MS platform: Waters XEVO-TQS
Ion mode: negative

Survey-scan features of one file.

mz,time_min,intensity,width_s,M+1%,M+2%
264.849,9.88,2.6e6,40,-,-
498.951,9.93,2.8e6,42,-,-
76.753,9.93,2.0e6,37,-,-
264.913,9.97,2.7e6,32,-,-
292.761,9.97,1.8e6,18,-,-
76.625,9.97,1.8e6,45,-,-
77.009,10.01,2.3e6,37,-,-
76.817,10.01,1.9e6,50,-,-
77.201,10.06,1.9e6,40,-,-
499.143,10.06,1.7e6,26,-,-
479.363,10.10,2.6e6,13,-,-
119.137,10.10,2.6e6,126,-,-
76.945,10.10,2.4e6,18,-,-
264.657,10.10,2.2e6,53,-,-
478.787,10.10,2.1e6,87,-,-
265.041,10.10,2.1e6,121,-,-
265.361,10.15,2.2e6,53,-,-
269.138,10.15,2.2e6,61,-,-
293.401,10.15,2.0e6,18,-,-
93.080,10.15,1.8e6,24,-,-
282.582,10.19,1.7e6,45,-,-
498.695,10.23,2.1e6,29,-,-
92.952,10.23,2.0e6,40,-,-
135.719,10.23,1.8e6,29,-,-
151.917,10.32,2.1e6,63,-,-
267.218,10.32,1.9e6,29,-,-
266.961,10.32,1.8e6,66,-,-
256.462,10.32,1.8e6,37,-,-
198.973,10.32,1.7e6,34,-,-
265.233,10.36,4.0e6,24,-,-
267.346,10.36,1.9e6,37,-,-
196.988,10.36,1.8e6,24,-,-
293.145,10.36,1.7e6,63,-,-
173.044,10.36,1.7e6,58,-,-
152.109,10.36,1.7e6,87,-,-
92.631,10.41,1.9e6,18,-,-
478.019,10.45,5.2e6,158,-,-
451.518,10.45,3.0e6,16,-,-
284.374,10.45,2.7e6,13,-,-
115.232,10.45,2.1e6,21,-,-
256.142,10.50,3.7e6,34,-,-
478.723,10.50,3.7e6,11,-,-
264.721,10.50,3.5e6,18,-,-
478.659,10.50,3.2e6,26,-,-
499.015,10.50,2.0e6,71,-,-
478.851,10.50,2.0e6,42,-,-
284.246,10.50,1.9e6,79,-,-
268.818,10.54,2.1e6,42,-,-
255.758,10.58,2.2e6,42,-,-
264.785,10.58,2.2e6,18,-,-
256.014,10.63,3.1e6,26,-,-
325.089,10.63,1.9e6,32,-,-
632.220,10.67,2.1e6,40,-,-
240.842,10.67,1.9e6,29,-,-
452.350,10.67,1.8e6,45,-,-
254.542,10.67,1.8e6,34,-,-
256.334,10.72,2.6e6,21,-,-
265.297,10.72,2.0e6,155,-,-
152.173,10.72,1.8e6,16,-,-
449.597,10.76,4.3e6,32,-,-
92.759,10.76,2.0e6,121,-,-
269.074,10.76,2.0e6,90,-,-
283.798,10.80,2.6e6,34,-,-
451.326,10.89,3.9e6,45,-,-
179.639,10.89,3.9e6,129,-,-
282.582,10.89,1.9e6,42,-,-
92.823,10.89,1.9e6,29,-,-
268.946,10.94,1.9e6,50,-,-
135.847,10.94,1.7e6,40,-,-
266.769,10.98,2.5e6,76,-,-
93.080,10.98,2.3e6,37,-,-
479.555,10.98,2.3e6,11,-,-
266.961,10.98,2.0e6,79,-,-
478.275,11.02,5.0e6,87,-,-
478.595,11.02,3.2e6,95,-,-
267.025,11.02,2.4e6,111,-,-
479.491,11.02,1.7e6,213,-,-
119.073,11.02,1.7e6,26,-,-
255.502,11.07,7.5e6,150,-,-
152.237,11.07,2.5e6,37,-,-
118.625,11.07,2.1e6,24,-,-
77.073,11.07,2.0e6,13,-,-
114.592,11.07,1.9e6,119,-,-
152.173,11.07,1.8e6,45,-,-
478.979,11.11,2.7e6,16,-,-
92.888,11.11,2.1e6,42,-,-
284.310,11.11,1.8e6,24,-,-
180.343,11.20,2.9e6,61,-,-
266.897,11.20,2.6e6,40,-,-
256.270,11.20,2.4e6,121,-,-
292.825,11.20,1.8e6,40,-,-
451.710,11.24,2.3e6,100,-,-
226.886,11.24,2.2e6,29,-,-
264.913,11.24,2.2e6,76,-,-
297.114,11.24,1.7e6,24,-,-
450.878,11.29,3.6e6,24,-,-
284.054,11.29,1.8e6,113,-,-
255.630,11.33,3.1e6,50,-,-
256.206,11.33,3.0e6,34,-,-
146.859,11.33,2.5e6,13,-,-
283.926,11.33,2.4e6,74,-,-
266.833,11.33,2.4e6,13,-,-
283.990,11.33,2.3e6,26,-,-
499.079,11.33,2.1e6,32,-,-
284.118,11.33,1.9e6,26,-,-
116.704,11.33,1.9e6,42,-,-
147.115,11.33,1.8e6,32,-,-
451.134,11.37,4.4e6,32,-,-
451.198,11.37,3.5e6,53,-,-
267.154,11.37,3.1e6,32,-,-
92.952,11.37,2.6e6,42,-,-
269.394,11.37,2.2e6,26,-,-
151.853,11.37,2.0e6,74,-,-
264.657,11.37,1.8e6,74,-,-
92.695,11.37,1.7e6,37,-,-
450.750,11.42,5.5e6,92,-,-
478.531,11.46,3.6e6,18,-,-
137.192,11.46,2.1e6,16,-,-
93.016,11.46,2.1e6,66,-,-
451.262,11.51,4.3e6,76,-,-
478.915,11.51,3.1e6,16,-,-
284.310,11.51,2.8e6,13,-,-
226.950,11.51,2.0e6,82,-,-
117.089,11.51,2.0e6,37,-,-
479.171,11.55,2.8e6,16,-,-
146.731,11.55,2.1e6,29,-,-
282.582,11.55,1.9e6,16,-,-
135.719,11.55,1.8e6,47,-,-
478.403,11.59,4.0e6,40,-,-
479.555,11.59,2.1e6,53,-,-
284.182,11.64,2.2e6,34,-,-
115.168,11.64,2.0e6,29,-,-
267.282,11.68,1.9e6,71,-,-
450.942,11.73,4.3e6,32,-,-
135.847,11.73,1.9e6,34,-,-
449.725,11.77,6.7e6,158,-,-
114.848,11.77,3.0e6,74,-,-
479.107,11.77,2.3e6,129,-,-
283.670,11.77,2.2e6,18,-,-
94.680,11.77,1.9e6,29,-,-
157.295,11.81,1.9e6,18,-,-
292.633,11.81,1.7e6,26,-,-
282.646,11.86,5.0e6,92,-,-
114.656,11.86,3.3e6,13,-,-
158.960,11.86,1.8e6,18,-,-
227.206,11.90,2.1e6,13,-,-
201.086,11.90,2.0e6,18,-,-
200.765,11.90,1.8e6,79,-,-
123.811,11.90,1.7e6,37,-,-
169.139,11.95,1.8e6,42,-,-
499.143,11.99,1.7e6,71,-,-
266.641,12.03,1.9e6,105,-,-
269.138,12.03,1.8e6,29,-,-
452.414,12.03,1.7e6,50,-,-
269.202,12.08,2.3e6,74,-,-
116.769,12.08,2.0e6,21,-,-
136.104,12.08,2.0e6,37,-,-
114.528,12.12,1.8e6,42,-,-
117.153,12.12,1.7e6,18,-,-
200.829,12.17,2.5e6,40,-,-
266.577,12.17,2.2e6,16,-,-
201.022,12.21,2.1e6,87,-,-
499.079,12.21,1.8e6,82,-,-
151.661,12.25,2.8e6,24,-,-
200.958,12.25,2.3e6,16,-,-
200.701,12.25,2.0e6,124,-,-
147.179,12.25,1.8e6,26,-,-
156.975,12.25,1.8e6,82,-,-
168.627,12.30,1.7e6,18,-,-
146.667,12.38,1.9e6,21,-,-
115.232,12.43,2.6e6,24,-,-
175.029,12.43,2.3e6,50,-,-
200.637,12.43,1.7e6,111,-,-
498.887,12.47,2.8e6,76,-,-
151.917,12.47,2.4e6,84,-,-
116.640,12.47,2.4e6,47,-,-
201.150,12.47,2.0e6,126,-,-
172.724,12.47,1.7e6,13,-,-
200.894,12.52,3.3e6,11,-,-
152.301,12.52,1.7e6,37,-,-
217.027,12.56,1.3e7,142,-,-
216.514,12.56,7.1e6,55,-,-
255.758,12.56,3.1e6,21,-,-
138.024,12.56,1.9e6,50,-,-
498.439,12.56,1.9e6,105,-,-
216.450,12.60,6.7e6,55,-,-
216.899,12.65,1.3e7,148,-,-
92.631,12.65,1.8e6,97,-,-
217.155,12.69,1.2e7,137,-,-
217.091,12.69,9.1e6,129,-,-
201.214,12.74,2.2e6,63,-,-
114.592,12.74,1.7e6,26,-,-
266.897,12.78,2.5e6,69,-,-
174.837,12.78,2.2e6,16,-,-
172.980,12.78,2.2e6,21,-,-
170.740,12.78,1.9e6,16,-,-
169.011,12.78,1.7e6,47,-,-
451.646,12.82,2.6e6,16,-,-
478.787,12.87,2.9e6,113,-,-
117.025,12.87,1.8e6,111,-,-
136.936,12.87,1.8e6,119,-,-
152.173,12.87,1.8e6,45,-,-
632.476,12.87,1.7e6,50,-,-
168.563,12.91,3.5e6,11,-,-
499.207,12.91,3.0e6,11,-,-
174.901,12.91,2.3e6,29,-,-
172.468,12.91,1.9e6,45,-,-
171.124,12.91,1.9e6,47,-,-
136.680,12.91,1.8e6,58,-,-
158.703,12.96,2.0e6,34,-,-
241.034,12.96,1.8e6,40,-,-
135.847,12.96,1.8e6,53,-,-
265.233,12.96,1.7e6,32,-,-
152.109,13.00,2.5e6,53,-,-
93.272,13.00,2.1e6,71,-,-
479.299,13.04,3.6e6,18,-,-
218.179,13.04,1.9e6,37,-,-
158.768,13.09,1.9e6,34,-,-
117.089,13.09,1.8e6,58,-,-
172.276,13.09,1.7e6,34,-,-
217.347,13.13,4.4e6,132,-,-
632.348,13.13,2.1e6,40,-,-
283.862,13.13,2.0e6,42,-,-
136.168,13.13,1.9e6,18,-,-
170.932,13.13,1.8e6,90,-,-
172.084,13.18,2.9e6,11,-,-
158.896,13.18,2.0e6,26,-,-
123.875,13.18,1.9e6,29,-,-
116.640,13.22,2.1e6,66,-,-
201.086,13.22,2.1e6,76,-,-
422.392,13.22,1.7e6,29,-,-
93.208,13.26,1.9e6,45,-,-
171.508,13.31,2.0e6,18,-,-
171.572,13.35,2.4e6,34,-,-
499.079,13.35,2.3e6,32,-,-
116.833,13.39,2.2e6,24,-,-
478.659,13.44,3.2e6,34,-,-
137.192,13.44,2.6e6,26,-,-
156.911,13.44,2.2e6,50,-,-
498.375,13.48,3.1e6,18,-,-
451.454,13.53,4.1e6,13,-,-
268.946,13.53,2.2e6,13,-,-
115.168,13.57,2.2e6,26,-,-
88.854,13.57,2.0e6,11,-,-
269.010,13.57,1.9e6,45,-,-
173.172,13.57,1.8e6,53,-,-
165.234,13.61,2.3e6,50,-,-
477.635,13.61,1.9e6,45,-,-
116.769,13.61,1.8e6,55,-,-
450.814,13.66,3.4e6,50,-,-
264.785,13.66,3.2e6,24,-,-
151.981,13.66,2.5e6,21,-,-
169.075,13.66,1.9e6,21,-,-
264.913,13.66,1.7e6,71,-,-
116.704,13.66,1.7e6,126,-,-
136.808,13.70,1.8e6,124,-,-
61.579,13.75,4.8e6,92,-,-
146.731,13.75,3.9e6,13,-,-
147.115,13.75,2.7e6,24,-,-
146.603,13.75,2.5e6,24,-,-
119.073,13.75,1.7e6,29,-,-
134.887,13.79,2.2e6,21,-,-
93.144,13.79,2.1e6,71,-,-
171.316,13.79,1.8e6,26,-,-
172.852,13.83,2.3e6,37,-,-
146.667,13.83,1.8e6,45,-,-
174.965,13.83,1.7e6,29,-,-
140.457,13.83,1.7e6,47,-,-
498.887,13.92,2.9e6,24,-,-
117.025,13.92,1.8e6,58,-,-
135.975,13.92,1.7e6,100,-,-
157.039,13.97,1.9e6,100,-,-
146.859,13.97,1.8e6,11,-,-
173.044,14.01,2.2e6,153,-,-
172.468,14.05,1.9e6,40,-,-
284.182,14.05,1.8e6,66,-,-
217.411,14.10,2.8e6,103,-,-
172.660,14.10,2.0e6,113,-,-
61.515,14.14,4.9e6,13,-,-
58.442,14.14,2.4e6,13,-,-
92.695,14.14,1.9e6,53,-,-
137.128,14.23,2.1e6,55,-,-
124.003,14.23,2.0e6,18,-,-
172.788,14.23,1.9e6,87,-,-
171.636,14.27,2.2e6,113,-,-
170.996,14.27,2.0e6,11,-,-
267.218,14.27,1.9e6,42,-,-
152.237,14.27,1.8e6,111,-,-
136.808,14.27,1.7e6,37,-,-
499.015,14.40,2.8e6,24,-,-
146.539,14.40,2.0e6,79,-,-
255.630,14.49,3.0e6,42,-,-
264.977,14.49,2.3e6,32,-,-
117.089,14.49,2.1e6,26,-,-
248.780,14.49,1.8e6,26,-,-
146.603,14.49,1.7e6,18,-,-
284.438,14.54,1.9e6,121,-,-
165.106,14.58,1.7e6,47,-,-
241.162,14.62,2.4e6,18,-,-
265.105,14.67,1.9e6,13,-,-
